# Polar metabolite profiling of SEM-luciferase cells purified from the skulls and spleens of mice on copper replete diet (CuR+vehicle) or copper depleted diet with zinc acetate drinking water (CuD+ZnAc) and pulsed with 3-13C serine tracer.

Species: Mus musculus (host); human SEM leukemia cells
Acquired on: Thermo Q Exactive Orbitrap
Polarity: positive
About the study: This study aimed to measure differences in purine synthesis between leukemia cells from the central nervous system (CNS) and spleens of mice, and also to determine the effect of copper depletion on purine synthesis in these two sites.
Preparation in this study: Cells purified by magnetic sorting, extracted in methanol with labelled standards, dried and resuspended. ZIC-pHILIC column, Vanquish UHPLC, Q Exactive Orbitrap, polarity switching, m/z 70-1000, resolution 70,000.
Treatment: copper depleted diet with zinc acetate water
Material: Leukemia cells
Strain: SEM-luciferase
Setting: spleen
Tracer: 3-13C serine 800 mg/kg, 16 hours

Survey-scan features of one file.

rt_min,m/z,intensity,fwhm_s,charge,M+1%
11.52,152.034,7.0e4,65,-,-
11.52,432.018,6.6e4,9,-,-
11.52,254.169,5.4e4,9,-,-
11.54,409.055,1.8e5,20,-,-
11.54,216.156,7.5e4,40,-,-
11.54,477.340,6.9e4,46,-,-
11.54,309.215,6.8e4,11,-,-
11.56,307.065,9.2e4,16,-,-
11.56,411.091,9.1e4,15,-,-
11.56,459.389,7.6e4,9,-,-
11.60,119.085,1.7e5,11,-,-
11.60,296.034,1.0e5,39,-,-
11.60,464.345,7.1e4,13,-,-
11.60,100.075,6.8e4,21,-,-
11.60,272.178,6.2e4,19,-,-
11.60,301.273,5.5e4,8,-,-
11.60,316.209,5.1e4,9,-,-
11.62,142.938,4.4e5,46,-,-
11.62,215.079,3.6e5,13,-,-
11.62,262.880,3.3e5,16,-,-
11.62,542.082,9.6e4,12,-,-
11.62,828.227,9.3e4,7,-,-
11.62,278.852,8.7e4,14,-,-
11.62,283.181,6.6e4,21,-,-
11.64,317.037,4.6e5,28,-,-
11.64,413.984,8.6e4,49,-,-
11.64,180.894,7.1e4,7,-,-
11.64,324.276,7.1e4,33,-,-
11.64,158.044,7.0e4,29,-,-
11.64,382.818,6.6e4,6,-,-
11.64,172.140,6.3e4,22,-,-
11.64,224.089,5.7e4,23,-,-
11.64,240.155,5.7e4,9,-,-
11.64,158.912,5.3e4,8,-,-
11.66,416.326,6.6e4,12,-,-
11.66,128.106,6.2e4,35,-,-
11.68,183.964,1.2e5,48,-,-
11.68,118.090,9.9e4,148,-,-
11.68,305.039,9.8e4,25,-,-
11.68,380.100,9.3e4,15,-,-
11.68,365.064,7.2e4,8,-,-
11.68,249.066,6.6e4,11,-,-
11.68,415.367,6.6e4,18,-,-
11.68,184.096,5.9e4,18,-,-
11.69,357.026,4.7e5,28,-,-
11.69,389.013,2.9e5,18,-,-
11.69,261.986,1.3e5,15,-,-
11.69,364.082,1.1e5,13,-,-
11.69,617.914,9.7e4,13,-,-
11.69,352.071,9.1e4,25,-,-
11.69,356.066,8.5e4,22,-,-
11.69,356.151,6.0e4,8,-,-
11.71,297.045,1.5e5,19,-,-
11.71,143.081,8.3e4,109,-,-
11.71,372.998,7.5e4,21,-,-
11.71,512.382,6.5e4,18,-,-
11.71,196.132,5.4e4,12,-,-
11.73,335.047,9.8e4,30,-,-
11.73,260.178,7.6e4,11,-,-
11.73,256.024,7.0e4,9,-,-
11.73,123.091,5.7e4,11,-,-
11.73,114.127,5.6e4,12,-,-
11.75,710.477,1.1e5,15,-,-
11.75,465.985,8.2e4,11,-,-
11.75,736.510,6.9e4,23,-,-
11.77,444.006,5.2e5,18,1,20
11.77,156.174,8.3e4,12,-,-
11.77,333.286,6.3e4,20,-,-
11.77,208.095,6.0e4,11,-,-
11.79,506.910,4.5e5,17,1,27
11.79,523.939,2.0e5,17,-,-
11.79,370.079,8.6e4,13,-,-
11.79,379.006,8.4e4,25,-,-
11.79,148.096,5.7e4,13,-,-
11.81,406.076,4.6e5,12,1,17
11.81,710.189,2.8e5,18,-,-
11.81,269.021,1.3e5,29,-,-
11.81,524.922,1.0e5,17,-,-
11.81,528.893,9.4e4,9,-,-
11.81,125.107,8.0e4,54,-,-
11.81,208.131,6.8e4,29,-,-
11.81,150.054,6.5e4,22,-,-
11.81,368.079,6.1e4,9,-,-
11.81,114.115,5.8e4,12,-,-
11.81,173.136,5.8e4,7,-,-
11.83,621.408,1.8e5,71,-,-
11.83,152.056,8.0e4,40,-,-
11.83,254.205,7.1e4,8,-,-
11.83,156.029,6.8e4,22,-,-
11.83,149.059,6.7e4,27,-,-
11.83,142.049,6.5e4,95,-,-
11.83,178.158,6.4e4,7,-,-
11.83,162.112,6.3e4,5,-,-
11.83,528.908,5.8e4,8,-,-
11.85,215.014,1.5e5,22,-,-
11.87,506.926,1.8e5,14,-,-
11.87,565.948,8.9e4,12,-,-
11.87,175.180,8.3e4,53,-,-
11.87,358.030,7.7e4,14,-,-
11.87,118.081,7.7e4,33,-,-
11.87,224.073,7.0e4,10,-,-
11.87,254.169,6.2e4,7,-,-
11.87,202.107,6.2e4,10,-,-
11.87,445.310,5.9e4,9,-,-
11.87,302.221,5.4e4,7,-,-
11.89,258.162,7.3e4,96,-,-
11.89,238.176,6.1e4,7,-,-
11.91,709.758,2.3e5,42,-,-
11.91,119.085,1.9e5,20,-,-
11.91,621.285,1.2e5,53,-,-
11.91,993.685,8.3e4,15,-,-
11.91,422.013,6.6e4,15,-,-
11.91,301.273,5.9e4,25,-,-
11.93,398.974,5.4e5,15,1,18
11.93,180.086,4.4e5,56,-,-
11.93,710.045,3.1e5,28,-,-
11.93,827.892,2.0e5,20,-,-
11.93,365.031,1.3e5,13,-,-
11.93,370.313,1.1e5,79,-,-
11.93,149.117,7.4e4,23,-,-
11.93,322.063,5.9e4,7,-,-
11.93,220.130,5.6e4,20,-,-
11.95,283.069,9.0e4,54,-,-
11.95,289.046,8.4e4,34,-,-
11.95,325.029,8.3e4,15,-,-
11.95,340.072,7.2e4,17,-,-
11.95,230.135,6.0e4,42,-,-
11.95,120.090,5.5e4,13,-,-
11.97,404.986,1.0e5,27,-,-
11.97,993.283,7.7e4,17,-,-
11.97,162.054,6.5e4,22,-,-
11.99,256.148,7.1e4,25,-,-
11.99,214.069,6.9e4,9,-,-
11.99,319.051,6.8e4,27,-,-
11.99,761.556,6.4e4,19,-,-
11.99,155.081,5.5e4,14,-,-
11.99,169.085,5.5e4,9,-,-
12.01,437.067,2.7e5,81,-,-
12.01,245.228,2.1e5,19,-,-
12.01,828.226,2.1e5,32,-,-
12.01,259.931,1.9e5,19,-,-
12.01,828.560,1.3e5,25,-,-
12.01,606.050,1.1e5,14,-,-
12.01,993.483,1.1e5,20,-,-
12.01,304.012,1.1e5,17,-,-
12.01,322.979,9.9e4,19,-,-
12.01,271.219,8.1e4,74,-,-
12.01,192.050,8.0e4,25,-,-
12.01,204.085,7.3e4,78,-,-
12.01,201.232,7.3e4,93,-,-
12.01,240.191,7.1e4,47,-,-
12.01,297.231,6.4e4,18,-,-
12.01,241.150,6.3e4,10,-,-
12.01,440.078,5.9e4,12,-,-
12.03,270.998,2.2e5,14,-,-
12.03,266.043,2.2e5,13,-,-
12.03,119.085,1.9e5,22,-,-
12.03,457.295,1.6e5,61,-,-
12.03,464.912,1.6e5,23,-,-
12.03,249.018,1.2e5,10,-,-
12.03,292.978,1.2e5,14,-,-
12.03,219.054,1.0e5,128,-,-
12.03,455.077,8.3e4,64,-,-
12.03,144.101,6.1e4,15,-,-
12.03,322.021,5.9e4,6,-,-
12.04,284.982,2.8e5,19,-,-
12.04,345.035,1.3e5,15,-,-
12.04,194.084,1.3e5,28,-,-
12.04,430.267,7.7e4,61,-,-
12.04,786.569,7.4e4,36,-,-
12.04,227.125,6.0e4,20,-,-
12.06,443.279,3.6e5,115,-,-
12.06,234.072,2.3e5,20,-,-
12.06,710.331,1.9e5,15,-,-
12.06,286.970,1.7e5,13,-,-
12.06,828.393,1.5e5,40,-,-
12.06,283.181,1.0e5,26,-,-
12.06,181.990,9.9e4,26,-,-
12.06,285.197,8.5e4,23,-,-
12.06,178.070,8.2e4,26,-,-
12.06,185.164,7.3e4,39,-,-
12.06,136.075,7.0e4,40,-,-
12.06,337.315,6.9e4,34,-,-
12.06,174.039,6.6e4,17,-,-
12.06,365.087,6.2e4,12,-,-
12.06,476.277,6.1e4,12,-,-
12.06,134.044,6.0e4,11,-,-
12.08,828.059,2.3e5,23,-,-
12.08,221.000,9.9e4,30,-,-
12.10,828.727,7.3e4,6,-,-
12.10,409.055,7.3e4,12,-,-
12.10,172.115,6.9e4,29,-,-
12.10,152.016,6.6e4,32,-,-
12.10,202.143,5.3e4,6,-,-
12.10,257.216,4.8e4,8,-,-
12.12,461.181,8.2e4,110,-,-
12.12,200.091,7.1e4,26,-,-
12.12,266.959,6.5e4,35,-,-
12.12,184.096,5.8e4,6,-,-
12.12,324.276,5.6e4,11,-,-
